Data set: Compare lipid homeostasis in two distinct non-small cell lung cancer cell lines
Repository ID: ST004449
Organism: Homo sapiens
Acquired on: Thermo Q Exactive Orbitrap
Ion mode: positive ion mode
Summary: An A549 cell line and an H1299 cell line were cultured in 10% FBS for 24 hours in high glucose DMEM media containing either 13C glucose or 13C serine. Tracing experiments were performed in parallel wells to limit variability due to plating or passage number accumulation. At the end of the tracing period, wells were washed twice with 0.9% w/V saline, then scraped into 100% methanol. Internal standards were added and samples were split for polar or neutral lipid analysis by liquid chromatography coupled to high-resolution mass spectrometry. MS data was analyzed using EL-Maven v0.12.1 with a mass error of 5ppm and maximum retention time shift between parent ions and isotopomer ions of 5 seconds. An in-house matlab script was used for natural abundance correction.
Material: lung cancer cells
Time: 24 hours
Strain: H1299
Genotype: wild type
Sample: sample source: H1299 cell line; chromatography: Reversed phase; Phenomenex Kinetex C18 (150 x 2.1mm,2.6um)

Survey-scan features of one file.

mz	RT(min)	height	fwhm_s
766.6148	14.32	4.0e5	9
834.5994	14.32	3.5e5	6
783.6017	14.32	3.3e5	4
1603.2439	14.32	3.2e5	5
988.7888	14.33	2.7e6	7
978.7553	14.33	2.1e6	6
670.4449	14.33	2.0e6	6
998.8225	14.33	1.5e6	5
992.8019	14.33	1.3e6	5
996.8157	14.33	1.2e6	6
785.6291	14.33	7.0e5	6
1002.8356	14.33	6.5e5	5
648.6292	14.33	6.2e5	5
845.7358	14.33	4.8e5	7
820.5868	14.33	4.4e5	4
968.7700	14.33	4.3e5	6
795.5720	14.33	3.9e5	7
777.6200	14.33	3.2e5	4
1614.2810	14.33	3.2e5	4
630.6185	14.34	8.1e5	5
863.7027	14.34	4.6e5	4
661.4395	14.35	8.2e5	7
671.5844	14.35	7.0e5	5
995.7208	14.35	5.3e5	7
658.5405	14.35	4.6e5	4
1008.7646	14.35	3.5e5	7
684.4917	14.35	3.2e5	6
1010.7717	14.35	3.1e5	6
670.9466	14.36	1.6e6	7
661.5506	14.36	7.2e5	6
966.7646	14.36	5.1e5	7
680.4792	14.36	5.0e5	7
679.4754	14.36	4.8e5	4
675.5976	14.36	4.1e5	4
851.6615	14.36	2.3e6	6
848.6518	14.36	2.3e6	7
837.7092	14.36	1.5e6	7
841.7224	14.36	9.1e5	7
844.7324	14.36	7.0e5	6
752.6402	14.36	5.6e5	6
